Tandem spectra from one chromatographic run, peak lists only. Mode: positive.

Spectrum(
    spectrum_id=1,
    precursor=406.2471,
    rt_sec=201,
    mz=[80.0563,87.0455,89.0604,102.0638,133.0861,135.0989,142.0916,147.0417,164.1026,168.1098,177.1119,179.0143,199.1235,221.1431,239.0970,239.1492,275.1016,283.0955,327.1983,339.2278,343.1753,361.0841,361.2806,365.8330,372.2528,383.1401,385.2131,394.2198],
    relInt=[22,26,100,16,70,16,18,22,15,29,64,19,22,23,15,22,15,16,16,18,16,18,15,18,19,21,19,26]
)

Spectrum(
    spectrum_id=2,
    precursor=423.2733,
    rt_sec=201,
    mz=[89.0592,103.0403,129.9725,131.0741,133.0862,166.0899,175.1308,175.1971,177.1118,181.0522,184.8165,221.1475,232.1245,243.1533,249.0789,276.1544,284.1367,313.2009,331.2238,343.2269,357.2299,383.2024,406.7548,414.7613,415.2594,416.2647,417.2355,418.2342],
    relInt=[91,36,42,56,47,53,42,47,74,37,48,62,50,50,44,50,41,49,50,56,37,38,38,92,43,42,100,46]
)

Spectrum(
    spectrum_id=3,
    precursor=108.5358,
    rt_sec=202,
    mz=[84.1942,87.0046,98.5123,108.5339],
    relInt=[30,29,100,38]
)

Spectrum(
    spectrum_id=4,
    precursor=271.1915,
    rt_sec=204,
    mz=[99.0792,101.0600,111.0817,115.9980,157.1139,197.1504,225.1297,229.2196,230.2260,246.9247,252.9844,255.1709,271.1886],
    relInt=[11,14,16,11,20,14,12,17,12,16,11,15,100]
)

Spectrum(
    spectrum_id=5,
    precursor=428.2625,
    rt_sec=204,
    mz=[89.0582,133.0854,133.1303,134.0863,155.0921,156.0616,157.0865,177.1122,199.1260,221.1428,227.1595,234.9800,243.1572,279.1520,311.1878,341.1744,345.2108,353.2204,361.1744,370.2146,371.2328,385.2009,393.0952,396.3577,408.0350,426.2978],
    relInt=[11,100,16,18,21,12,19,68,17,15,16,16,25,18,13,13,13,17,12,21,16,22,14,13,16,19]
)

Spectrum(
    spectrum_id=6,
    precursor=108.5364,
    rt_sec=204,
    mz=[87.0005,99.0159,100.0771,107.0190],
    relInt=[100,75,22,80]
)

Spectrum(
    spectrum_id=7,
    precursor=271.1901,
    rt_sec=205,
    mz=[97.0966,101.0181,152.0128,159.8796,178.0075,178.1189,191.0985,191.1425,213.0485,225.1207,247.2182,254.9075,255.1817,255.7525,256.3060,271.1889],
    relInt=[35,55,40,5,31,38,50,27,45,25,40,42,55,8,50,100]
)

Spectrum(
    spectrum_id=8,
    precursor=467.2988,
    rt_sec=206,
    mz=[87.0472,101.0620,133.0841,144.0747,146.0933,166.0923,177.1136,178.1135,210.1191,211.1319,223.1533,243.1531,276.1575,293.1610,327.0757,375.2156,381.0917,416.2765,437.2196,438.2178,450.2793,450.7789,452.2532,458.7945,459.2943,461.2650,461.3672,461.7772],
    relInt=[45,38,83,52,45,59,73,45,41,38,45,58,40,44,38,45,36,48,38,41,100,49,56,40,40,88,38,52]
)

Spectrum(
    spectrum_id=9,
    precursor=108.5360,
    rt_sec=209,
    mz=[77.9973,96.0104,98.0135,98.5102],
    relInt=[62,65,49,100]
)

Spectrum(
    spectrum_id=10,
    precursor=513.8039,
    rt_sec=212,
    mz=[89.0583,113.0622,133.0856,153.0589,173.0795,186.1161,188.1012,199.1207,209.0631,217.1041,232.1366,254.1433,261.1153,263.1559,265.1689,275.1477,286.2283,293.1647,294.1902,314.2009,328.1591,442.2894,460.9791,501.8053,503.0307,503.3116,505.2992,506.2551],
    relInt=[52,80,79,45,45,88,81,100,49,68,60,84,56,53,75,93,87,52,65,69,85,45,49,57,52,56,80,52]
)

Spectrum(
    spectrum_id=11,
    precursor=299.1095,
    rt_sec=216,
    mz=[123.0811,159.1188,176.8793,189.1255,195.0986,196.9077,211.9531,215.1021,229.0843,239.2383,251.1633,253.1426,257.2457,264.0208,275.1476,281.1720,283.2593,297.2326,297.2566,297.3011],
    relInt=[53,64,65,44,45,55,41,25,42,100,20,46,50,54,43,26,32,49,73,51]
)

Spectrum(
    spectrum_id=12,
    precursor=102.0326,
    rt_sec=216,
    mz=[79.0172,88.0216,88.0872,97.0280,100.0294],
    relInt=[38,100,10,48,51]
)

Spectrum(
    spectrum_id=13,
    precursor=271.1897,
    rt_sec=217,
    mz=[95.0816,111.0796,134.0887,139.1447,163.1438,180.0717,205.8017,207.1043,219.0445,229.2167,247.2279,248.9690,255.1519,271.1902],
    relInt=[28,27,33,25,31,33,14,16,49,37,16,18,37,100]
)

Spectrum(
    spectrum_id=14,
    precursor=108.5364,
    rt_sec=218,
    mz=[86.0319,87.0101,98.5111],
    relInt=[5,18,100]
)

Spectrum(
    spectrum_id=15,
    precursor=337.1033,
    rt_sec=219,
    mz=[147.0802,157.0491,200.0220,201.1736,213.2052,227.0397,234.9313,250.9364,251.0025,275.1639,281.1152,295.1625,295.1967,311.1318,313.2041,319.2829,337.1083],
    relInt=[17,22,22,25,20,8,26,3,29,24,21,22,21,14,18,24,100]
)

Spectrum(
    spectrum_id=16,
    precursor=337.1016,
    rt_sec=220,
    mz=[84.9584,134.0863,151.1023,175.0386,180.1570,204.1111,216.1646,226.1359,235.8738,239.1275,243.1221,273.1100,289.1346,291.1243,293.1610,295.1591,297.1742,299.8465,300.2942,313.1866,315.1351,316.1594,317.0721,335.1826,337.1041],
    relInt=[16,22,17,20,17,26,10,33,3,19,10,25,13,18,20,15,29,7,10,55,15,17,19,15,100]
)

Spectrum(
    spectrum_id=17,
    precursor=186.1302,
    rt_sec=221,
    mz=[105.0395,123.1053,127.0947,128.0935,143.9960,145.1122,155.0450,162.0031,163.1150,166.0052,166.1282,181.1239,183.0961,186.1315],
    relInt=[48,18,90,28,31,38,55,29,100,12,34,59,20,88]
)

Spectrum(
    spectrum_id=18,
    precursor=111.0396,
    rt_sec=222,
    mz=[79.0155,87.0039,88.0219,99.0107,100.0513,105.0131],
    relInt=[83,85,100,67,79,59]
)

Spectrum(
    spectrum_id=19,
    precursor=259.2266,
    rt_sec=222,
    mz=[85.0996,95.0913,118.0930,131.1082,149.9877,160.1236,171.1105,183.1721,189.1293,194.0256,201.1856,201.2132,203.8074,203.9522,218.0160,219.2212,225.1566,230.9869,237.1122,255.0917],
    relInt=[29,63,33,25,40,22,24,22,24,31,100,21,15,25,24,13,23,28,22,22]
)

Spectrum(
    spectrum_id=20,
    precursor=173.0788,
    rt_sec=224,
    mz=[81.0680,97.9920,109.1001,117.0690,119.0346,127.0741,131.9700,133.0295,135.0481,136.0433,137.1283,149.9463,155.1343,158.0374,164.0974,170.0718,173.0761],
    relInt=[43,35,45,56,31,100,36,45,65,37,15,41,54,50,47,34,89]
)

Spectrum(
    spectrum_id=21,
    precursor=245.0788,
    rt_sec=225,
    mz=[95.0816,96.0884,97.0640,134.0588,135.0421,135.1174,149.9780,183.1689,189.1332,193.0907,201.0976,205.0183,205.1265,209.1521,227.1662,245.0777],
    relInt=[25,49,36,13,45,24,33,19,59,41,4,26,38,41,53,100]
)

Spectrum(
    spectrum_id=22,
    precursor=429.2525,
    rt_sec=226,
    mz=[99.0853,138.9901,157.0792,171.0314,181.0683,189.0458,191.0520,201.0780,227.0729,239.0897,244.8956,248.0854,257.1054,258.1114,259.2267,266.0243,272.1945,273.1038,273.1958,275.1160,276.1196,277.1149,297.0683,298.1384,305.9848,309.1575,311.0796,364.1695],
    relInt=[9,8,8,7,8,13,10,7,7,8,11,6,19,8,9,8,7,7,7,100,30,9,10,7,6,6,6,9]
)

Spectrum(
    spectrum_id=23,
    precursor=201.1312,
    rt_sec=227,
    mz=[87.0436,95.0874,99.0437,101.9453,117.0905,127.9766,133.9851,141.9612,162.0082,169.9577,171.1000,177.9783,184.1036,192.1279,201.1313],
    relInt=[95,74,82,68,88,62,26,67,74,100,71,68,52,95,39]
)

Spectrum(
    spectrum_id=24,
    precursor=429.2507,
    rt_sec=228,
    mz=[99.0813,168.0324,171.0298,192.1222,199.0588,212.9905,239.0968,241.0898,254.0639,257.1038,257.1341,258.1141,259.2264,261.1055,265.0975,268.8884,275.1173,276.1174,277.1264,277.1495,291.1359,293.1305,316.1100,336.6620,341.1562,357.2296,411.0728,427.2713],
    relInt=[15,11,17,13,12,11,11,17,10,44,15,15,15,13,11,15,100,13,15,16,11,17,22,15,13,13,15,14]
)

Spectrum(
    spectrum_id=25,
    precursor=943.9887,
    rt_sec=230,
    mz=[101.0041,168.0349,184.0631,329.8899,346.9196,367.1344,397.7919,425.0839,433.2175,441.2361,533.8942,574.9965,612.8594,613.7259,621.0316,635.0259,658.8256,721.5026,738.9510,789.9745,805.6240,834.4748,881.9882,939.9006,943.9969],
    relInt=[37,29,28,15,31,31,30,39,38,24,22,21,27,38,24,22,21,10,14,18,18,4,24,24,100]
)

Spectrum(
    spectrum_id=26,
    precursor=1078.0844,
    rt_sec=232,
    mz=[116.8368,139.0369,157.0837,158.0873,196.1385,281.2119,293.1781,532.9575,565.4404,574.7247,578.9264,582.1260,594.9014,613.0906,618.6805,637.0464,678.1774,740.8760,800.1036,812.7720,817.1533,823.1711,850.0929,851.1481,865.7506,927.1208,950.9277,1072.4895],
    relInt=[14,10,100,10,8,12,8,9,8,6,9,12,17,11,12,7,12,12,8,14,12,10,10,11,9,7,11,13]
)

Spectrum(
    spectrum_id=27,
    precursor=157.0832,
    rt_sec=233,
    mz=[81.0733,82.0788,85.1014,97.9939,106.9901,135.0388,137.0910,138.1288,154.9881,155.1416,157.0851],
    relInt=[11,9,9,11,9,8,9,8,3,7,100]
)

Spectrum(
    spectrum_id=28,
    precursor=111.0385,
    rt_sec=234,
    mz=[87.0046,88.0201,96.0101,96.0728,97.0281,99.0120,106.0362],
    relInt=[100,39,49,7,44,27,42]
)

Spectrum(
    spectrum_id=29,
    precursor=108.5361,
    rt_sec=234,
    mz=[77.9974,79.3888,89.0095,96.0105,97.5124,98.5110],
    relInt=[46,25,42,42,42,100]
)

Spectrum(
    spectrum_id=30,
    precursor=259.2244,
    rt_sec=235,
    mz=[76.0728,95.0823,103.0725,109.1001,125.8602,157.9349,159.0411,171.1104,183.1748,189.1243,191.0766,201.1852,207.0757,220.0638,223.0228,227.0847,238.0345,241.2165],
    relInt=[19,57,23,35,37,26,23,18,100,28,33,27,17,23,23,24,11,16]
)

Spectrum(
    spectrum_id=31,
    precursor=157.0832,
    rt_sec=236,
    mz=[115.0402,116.9719,123.0216,129.0166,133.9736,134.0588,135.9854,138.0752,138.1312,138.1639,157.0830],
    relInt=[12,15,15,14,16,17,4,6,3,19,100]
)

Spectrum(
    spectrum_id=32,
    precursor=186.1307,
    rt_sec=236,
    mz=[75.0222,89.0395,93.0398,121.0648,125.0341,136.0178,138.9971,143.9937,145.1030,162.9103,163.1140,163.1335,163.9600,169.0545,169.1191,171.1365,181.1337,186.1296],
    relInt=[16,24,21,17,16,24,20,22,20,28,100,16,13,23,20,18,30,17]
)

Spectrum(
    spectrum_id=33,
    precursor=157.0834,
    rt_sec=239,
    mz=[81.0662,97.0672,129.0155,138.1312,157.0839],
    relInt=[12,19,12,12,100]
)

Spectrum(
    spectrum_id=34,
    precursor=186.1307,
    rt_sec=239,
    mz=[84.9585,107.0479,121.0669,125.9829,127.0920,128.0936,139.0744,142.0347,145.1051,145.9541,146.1006,157.0617,161.9678,163.1150,164.1165,180.0184,181.1301,182.1359,184.1199,186.1340],
    relInt=[19,15,34,17,17,17,14,27,20,17,23,16,12,100,15,23,23,21,14,34]
)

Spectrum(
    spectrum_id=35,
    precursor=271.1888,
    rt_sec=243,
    mz=[94.0705,95.0841,157.1315,212.1501,212.2514,229.2168,230.1629,240.1495,255.0124,255.1613,271.1916],
    relInt=[30,83,53,38,42,44,24,44,42,48,100]
)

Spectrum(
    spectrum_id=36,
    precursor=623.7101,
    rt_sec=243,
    mz=[80.0527,89.0585,117.0863,124.0813,133.0858,155.0972,159.0964,177.1098,179.1127,199.1403,205.1493,221.1404,222.1449,234.9681,239.1523,243.1578,265.1647,274.1824,287.1742,295.6890,307.1857,337.0964,377.2095,386.2204,529.3154,614.6969,621.6960,622.0294],
    relInt=[34,83,25,38,100,35,26,36,28,33,25,54,25,24,35,30,31,36,44,33,25,26,32,41,30,28,34,31]
)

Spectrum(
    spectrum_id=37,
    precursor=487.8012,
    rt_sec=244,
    mz=[83.9081,87.0474,89.0602,90.0667,102.0672,111.0716,117.0906,124.0771,133.0849,142.0939,144.0796,147.1020,156.1040,164.1083,175.1002,177.1149,188.1094,190.1243,191.0629,193.0714,199.0926,208.1328,221.1375,241.1147,269.1135,353.2133,426.2777,446.2239],
    relInt=[19,17,25,16,36,21,23,33,100,18,20,15,17,16,20,56,18,17,17,16,23,16,33,23,24,17,25,20]
)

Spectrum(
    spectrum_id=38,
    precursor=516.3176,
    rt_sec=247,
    mz=[80.0520,82.9475,89.0586,102.0667,111.0293,131.0694,133.0853,134.0933,144.0795,146.0932,155.1016,168.1058,177.1118,178.1189,188.1022,199.1250,207.7886,210.1163,221.1401,234.1459,244.1461,250.7980,250.8231,253.1363,279.8434,320.1985,322.1902,459.7802],
    relInt=[23,21,48,35,20,20,100,25,21,27,71,55,70,23,23,21,21,41,53,22,24,23,20,20,23,20,26,21]
)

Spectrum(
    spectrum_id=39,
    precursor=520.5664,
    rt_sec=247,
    mz=[89.0589,102.0674,111.0775,112.0750,124.0844,133.0853,144.0780,146.0920,155.0985,164.1033,168.1079,175.0886,177.1113,188.1093,194.1113,199.1253,200.1345,206.1327,210.1165,213.8036,221.1357,232.1261,243.1475,254.1368,274.1756,275.1508,383.0114,461.2691],
    relInt=[96,47,27,28,24,100,24,27,62,35,53,24,81,70,23,24,31,23,28,25,79,24,57,29,28,23,24,27]
)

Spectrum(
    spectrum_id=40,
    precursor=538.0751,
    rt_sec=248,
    mz=[80.0564,89.0588,90.0626,102.0666,113.0664,117.0862,124.0797,133.0862,144.0785,146.0920,155.0981,159.1013,168.1010,175.0964,177.1135,188.1019,196.0856,199.1232,219.1193,221.1371,243.1511,265.1599,309.1887,320.1914,328.1697,412.2586,436.7750,437.2310],
    relInt=[18,60,13,45,12,16,46,100,28,14,49,18,12,17,54,24,12,43,13,14,19,13,15,13,12,13,13,13]
)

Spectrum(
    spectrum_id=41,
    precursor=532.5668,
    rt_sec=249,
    mz=[80.0580,89.0591,91.0656,102.0654,111.0398,111.0712,116.0838,117.0905,124.0785,133.0856,146.0942,161.1162,166.0914,168.1071,177.1132,178.1181,188.1011,199.1240,208.1269,210.1173,214.8747,225.0849,243.1494,264.1468,265.1590,276.1608,283.1703,525.8356],
    relInt=[16,56,16,47,16,15,18,24,34,100,33,17,19,18,96,18,16,60,14,15,16,16,15,14,16,16,22,16]
)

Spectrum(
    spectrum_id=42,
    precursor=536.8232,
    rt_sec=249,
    mz=[87.0415,89.0594,102.0678,124.0810,131.0681,133.0850,134.0926,146.0930,155.0975,164.1101,168.1039,177.1123,177.1316,188.1011,190.1283,199.1233,221.1397,225.1147,244.1586,251.8127,263.1332,277.8152,282.2196,283.1777,287.1605,314.9200,315.1952,385.2362],
    relInt=[23,45,57,56,30,91,29,40,100,17,28,64,23,33,22,61,56,16,18,17,15,18,18,17,16,15,16,19]
)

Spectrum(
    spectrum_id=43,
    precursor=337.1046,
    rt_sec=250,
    mz=[97.1162,151.0951,158.9860,161.0052,203.0447,207.1329,207.9692,219.0534,237.1182,241.0992,247.0748,257.2394,266.9296,275.0454,277.1430,310.1333,331.2200,337.1021],
    relInt=[28,7,3,22,25,18,21,23,22,23,22,12,34,18,23,39,7,100]
)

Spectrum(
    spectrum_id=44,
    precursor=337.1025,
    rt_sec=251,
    mz=[129.0493,136.0711,209.8628,212.2108,243.0943,275.2630,279.0160,279.1953,291.0071,291.1292,295.1702,297.0818,314.9905,318.1918,319.3027,320.3025,331.2236,337.1027],
    relInt=[29,41,26,22,15,31,39,17,30,26,32,28,4,11,31,41,29,100]
)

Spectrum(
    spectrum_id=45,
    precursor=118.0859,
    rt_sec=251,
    mz=[100.3339,101.2900,118.0885],
    relInt=[25,47,100]
)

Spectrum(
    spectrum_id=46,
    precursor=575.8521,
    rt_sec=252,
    mz=[89.0592,102.0677,115.0728,117.0883,124.0816,133.0846,133.1189,134.0856,146.0937,155.0976,166.0930,168.1073,177.1122,199.1261,207.1215,210.1136,212.1365,221.1374,230.1559,238.1602,243.1494,257.1596,265.1626,271.8041,283.1733,288.1856,328.7138,336.7021],
    relInt=[100,57,19,29,59,91,14,16,23,27,13,17,61,41,15,13,20,49,22,14,20,14,32,15,18,14,15,17]
)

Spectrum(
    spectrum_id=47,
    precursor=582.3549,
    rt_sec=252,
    mz=[89.0588,102.0660,124.0797,133.0858,133.1143,134.0875,134.1093,144.0747,146.0922,159.1063,164.1025,175.1018,177.1100,188.1011,190.1214,199.1240,212.1284,243.1522,243.9784,254.1435,257.8136,287.8245,309.1817,320.1878,320.8747,321.6836,524.3504,579.5914],
    relInt=[34,61,36,100,23,21,25,23,59,26,34,25,95,26,21,37,20,56,21,20,21,22,21,20,23,21,25,25]
)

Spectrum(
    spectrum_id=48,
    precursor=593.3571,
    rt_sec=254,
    mz=[89.0599,102.0638,103.0403,133.0837,146.0983,155.0972,177.1201,179.0914,199.1249,221.1402,222.1420,231.0051,245.1600,278.1826,279.2021,296.1849,301.1977,309.1801,325.2665,329.0890,337.1074,337.9986,344.0450,472.5583,474.0505,547.0105,582.2032,588.5764],
    relInt=[100,29,50,42,41,53,53,37,39,48,34,28,39,31,46,29,32,45,37,36,34,34,29,38,50,45,34,45]
)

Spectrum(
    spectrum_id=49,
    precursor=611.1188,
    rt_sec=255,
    mz=[87.0455,89.0601,102.0653,111.0744,124.0358,124.0823,133.0860,133.1084,134.0865,146.0887,155.0979,168.1083,175.0967,177.1120,190.1231,208.1300,221.1346,265.1680,273.1695,285.8484,300.8391,338.8837,345.8654,346.1982,349.1786,358.8965,371.2601,564.3541],
    relInt=[20,42,22,23,20,20,100,20,20,23,21,37,41,51,25,23,32,25,30,22,25,20,25,22,20,21,26,20]
)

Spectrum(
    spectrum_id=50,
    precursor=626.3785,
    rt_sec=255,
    mz=[89.0593,89.0827,102.0684,117.0907,124.0772,133.0861,146.0921,155.0997,168.1065,177.1120,199.1221,204.0687,208.1296,209.1034,221.1379,234.1461,243.1514,250.0966,261.1346,265.1707,287.1743,287.6832,295.6905,314.8638,320.1917,328.7141,345.8580,389.2307],
    relInt=[54,35,100,39,60,52,43,50,58,53,74,31,35,32,86,32,84,40,35,45,41,33,46,35,37,35,32,34]
)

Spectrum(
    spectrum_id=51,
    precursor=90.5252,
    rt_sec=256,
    mz=[79.0190,88.0219],
    relInt=[60,100]
)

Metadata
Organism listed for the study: Homo sapiens
Mass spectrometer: maXis
Preparation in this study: Products extracted in 50:50 ethanol/water, dried, resuspended with internal standards (fluconazole, amitriptyline); UPLC C18 column, maXis Q-TOF, positive ESI, data-dependent MS/MS, m/z 80-2000.
Study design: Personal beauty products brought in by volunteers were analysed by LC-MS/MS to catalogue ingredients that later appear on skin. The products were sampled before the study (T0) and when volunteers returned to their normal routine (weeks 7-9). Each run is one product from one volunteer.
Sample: material: personal beauty product; method: UPLC-Q-TOF maXis positive mode
Title: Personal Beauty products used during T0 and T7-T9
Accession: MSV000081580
